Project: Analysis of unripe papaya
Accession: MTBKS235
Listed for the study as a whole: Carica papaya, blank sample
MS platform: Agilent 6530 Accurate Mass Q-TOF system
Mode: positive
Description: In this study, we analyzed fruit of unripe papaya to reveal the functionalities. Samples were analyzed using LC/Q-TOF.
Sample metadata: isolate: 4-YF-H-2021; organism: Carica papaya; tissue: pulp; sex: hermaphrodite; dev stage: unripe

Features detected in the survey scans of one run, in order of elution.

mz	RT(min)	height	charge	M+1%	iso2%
726.615	36.41	1.4e3	-	-	-
373.095	36.41	1.3e3	1	39	-
405.298	36.41	1.3e3	-	-	-
528.407	36.41	1.2e3	-	-	-
449.328	36.41	1.5e3	-	-	-
698.584	36.41	1.3e3	-	-	-
850.245	36.42	1.8e3	-	-	-
540.443	36.43	3.0e3	1	40	-
452.362	36.44	2.2e3	-	-	-
270.278	36.44	1.8e3	-	-	-
421.319	36.44	1.4e3	-	-	-
851.245	36.46	1.5e3	-	-	-
852.245	36.47	1.5e3	-	-	-
616.462	36.47	1.2e3	-	-	-
452.370	36.48	2.2e3	-	-	-
496.418	36.49	3.8e3	1	37	13
628.370	36.49	1.2e3	-	-	-
427.371	36.49	2.2e3	-	-	-
444.383	36.50	3.2e3	-	-	-
172.097	36.51	2.3e3	-	-	-
449.329	36.52	1.6e3	-	-	-
370.426	36.52	1.4e3	-	-	-
240.130	36.52	1.2e3	-	-	-
684.203	36.53	1.4e3	-	-	-
193.146	36.56	1.2e3	-	-	-
431.378	36.56	1.9e3	-	-	-
291.194	36.56	1.7e3	-	-	-
101.071	36.56	1.6e3	-	-	-
484.382	36.56	1.2e3	-	-	-
59.060	36.57	3.2e3	-	-	-
340.390	36.57	3.0e3	1	25	-
408.305	36.57	2.7e3	-	-	-
191.142	36.57	2.6e3	-	-	-
424.280	36.57	2.2e3	1	30	-
245.193	36.57	1.9e3	-	-	-
486.387	36.58	2.6e3	-	-	-
214.178	36.58	2.5e3	-	-	-
377.229	36.58	2.1e3	-	-	-
368.314	36.58	1.9e3	-	-	-
242.173	36.58	1.7e3	-	-	-
173.131	36.59	2.0e3	-	-	-
193.150	36.60	1.6e3	-	-	-
163.135	36.60	2.8e3	-	-	-
430.363	36.61	1.6e3	-	-	-
418.367	36.61	2.4e3	-	-	-
282.220	36.61	1.3e3	-	-	-
191.141	36.62	2.0e3	-	-	-
155.151	36.63	1.3e3	-	-	-
172.100	36.64	1.6e3	-	-	-
403.231	36.65	1.3e3	-	-	-
282.218	36.66	2.1e3	-	-	-
115.085	36.66	1.8e3	-	-	-
628.374	36.66	1.7e3	-	-	-
312.360	36.67	1.3e3	-	-	-
434.189	36.68	2.2e3	-	-	-
452.374	36.68	1.9e3	-	-	-
433.325	36.69	2.0e3	-	-	-
347.312	36.69	2.0e3	-	-	-
698.585	36.70	1.3e3	-	-	-
230.245	36.71	1.2e3	-	-	-
158.079	36.71	1.2e3	-	-	-
291.194	36.72	1.7e3	-	-	-
698.579	36.73	1.3e3	1	54	44
656.513	36.73	2.1e3	-	-	-
193.146	36.73	1.2e3	-	-	-
303.286	36.74	1.4e3	-	-	-
427.367	36.74	2.4e3	-	-	-
163.131	36.75	3.1e3	-	-	-
320.313	36.76	1.6e3	-	-	-
435.342	36.76	1.8e3	-	-	-
346.292	36.76	1.5e3	-	-	-
256.226	36.77	1.5e3	-	-	-
405.299	36.77	1.3e3	2	32	-
663.454	36.77	1.2e3	-	-	-
254.208	36.78	1.5e3	-	-	-
632.439	36.78	1.2e3	-	-	-
452.355	36.79	1.4e3	-	-	-
427.308	36.80	1.2e3	-	-	-
427.362	36.81	2.2e3	-	-	-
421.321	36.82	1.4e3	-	-	-
191.142	36.85	1.5e3	-	-	-
486.386	36.85	1.9e3	-	-	-
101.071	36.86	1.3e3	-	-	-
484.380	36.86	1.3e3	-	-	-
211.166	36.87	1.5e3	-	-	-
207.157	36.87	1.2e3	-	-	-
430.362	36.88	1.3e3	-	-	-
173.131	36.88	1.5e3	-	-	-
242.174	36.88	1.3e3	-	-	-
230.244	36.88	1.2e3	-	-	-
760.576	36.88	1.2e3	-	-	-
424.278	36.88	2.3e3	-	-	-
214.178	36.88	1.8e3	-	-	-
771.640	36.89	3.0e3	-	-	-
191.142	36.89	2.1e3	-	-	-
486.388	36.90	2.1e3	-	-	-
656.511	36.90	1.2e3	1	60	-
209.156	36.90	2.9e3	-	-	-
193.152	36.90	2.0e3	-	-	-
772.640	36.90	1.8e3	-	-	-
175.145	36.90	1.5e3	-	-	-
181.157	36.90	1.5e3	-	-	-
291.195	36.90	1.4e3	-	-	-
396.453	36.90	3.4e3	1	42	-
392.286	36.91	2.2e3	-	-	-
431.378	36.91	1.9e3	-	-	-
418.367	36.92	2.0e3	-	-	-
408.353	36.92	1.3e3	1	31	-
408.305	36.92	1.9e3	-	-	-
656.523	36.92	1.2e3	-	-	-
430.360	36.93	1.8e3	-	-	-
427.371	36.93	2.4e3	-	-	-
230.242	36.93	1.2e3	-	-	-
698.589	36.94	1.2e3	-	-	-
303.286	36.95	1.3e3	-	-	-
544.381	36.95	1.5e3	-	-	-
155.149	36.98	1.3e3	-	-	-
663.452	36.98	1.2e3	-	-	-
364.339	36.99	1.3e3	-	-	-
115.084	37.00	2.0e3	-	-	-
449.329	37.00	1.3e3	-	-	-
452.318	37.01	1.4e3	-	-	-
452.377	37.01	1.2e3	-	-	-
392.288	37.02	1.9e3	1	25	-
405.297	37.02	1.4e3	-	-	-
449.323	37.02	1.3e3	-	-	-
312.359	37.03	1.5e3	-	-	-
663.455	37.03	1.3e3	-	-	-
230.244	37.03	1.3e3	-	-	-
740.630	37.04	2.0e3	-	-	-
656.534	37.04	1.2e3	-	-	-
227.179	37.04	2.1e3	-	-	-
489.393	37.04	1.5e3	-	-	-
209.153	37.05	1.3e3	-	-	-
698.587	37.06	1.7e3	-	-	-
291.193	37.07	2.0e3	1	28	-
823.506	37.07	2.6e3	-	-	-
392.285	37.07	2.1e3	-	-	-
291.194	37.07	2.0e3	1	28	-
628.373	37.07	1.9e3	-	-	-
414.355	37.07	1.6e3	-	-	-
712.602	37.07	1.4e3	1	57	-
490.412	37.07	1.2e3	-	-	-
700.555	37.09	1.3e3	-	-	-
684.573	37.11	2.2e3	-	-	-
489.393	37.11	1.4e3	-	-	-
427.370	37.11	2.9e3	-	-	-
616.462	37.11	1.4e3	-	-	-
172.096	37.12	2.5e3	-	-	-
734.563	37.12	2.2e3	1	62	-
417.357	37.12	1.8e3	-	-	-
663.449	37.12	1.2e3	-	-	-
824.511	37.12	1.4e3	-	-	-
700.546	37.12	1.3e3	-	-	-
516.420	37.12	1.2e3	-	-	-
670.554	37.12	1.2e3	-	-	-
490.417	37.14	1.2e3	-	-	-
179.069	37.15	2.3e3	-	-	-
740.638	37.15	2.0e3	-	-	-
682.522	37.15	1.2e3	-	-	-
428.377	37.15	1.2e3	-	-	-
616.462	37.16	1.4e3	-	-	-
741.620	37.16	1.4e3	-	-	-
700.548	37.16	1.3e3	-	-	-
392.290	37.17	2.1e3	-	-	-
449.328	37.17	1.3e3	2	37	-
433.328	37.17	2.7e3	-	-	-
172.098	37.19	2.4e3	-	-	-
370.311	37.20	2.4e3	-	-	-
427.368	37.20	2.7e3	-	-	-
229.199	37.21	1.2e3	-	-	-
866.661	37.21	1.5e3	-	-	-
700.554	37.22	1.3e3	-	-	-
227.182	37.22	1.2e3	-	-	-
172.097	37.23	2.1e3	-	-	-
340.383	37.23	2.8e3	-	-	-
399.237	37.23	1.4e3	-	-	-
158.081	37.23	1.2e3	-	-	-
392.290	37.24	1.9e3	-	-	-
449.325	37.25	1.6e3	-	-	-
712.600	37.26	1.6e3	-	-	-
442.397	37.28	1.3e3	-	-	-
384.343	37.29	2.5e3	-	-	-
452.317	37.29	1.4e3	-	-	-
778.225	37.29	2.4e3	-	-	-
399.232	37.29	1.3e3	-	-	-
155.147	37.29	1.4e3	-	-	-
428.378	37.29	1.3e3	-	-	-
663.453	37.29	1.2e3	-	-	-
417.357	37.30	1.2e3	-	-	-
338.338	37.30	1.7e3	-	-	-
758.215	37.30	1.4e3	-	-	-
518.405	37.32	1.5e3	1	39	-
776.226	37.33	3.3e3	-	-	-
449.329	37.33	1.3e3	-	-	-
779.224	37.34	1.3e3	-	-	-
122.095	37.35	1.4e3	-	-	-
417.357	37.35	1.3e3	-	-	-
777.227	37.36	2.7e3	-	-	-
518.401	37.36	1.3e3	-	-	-
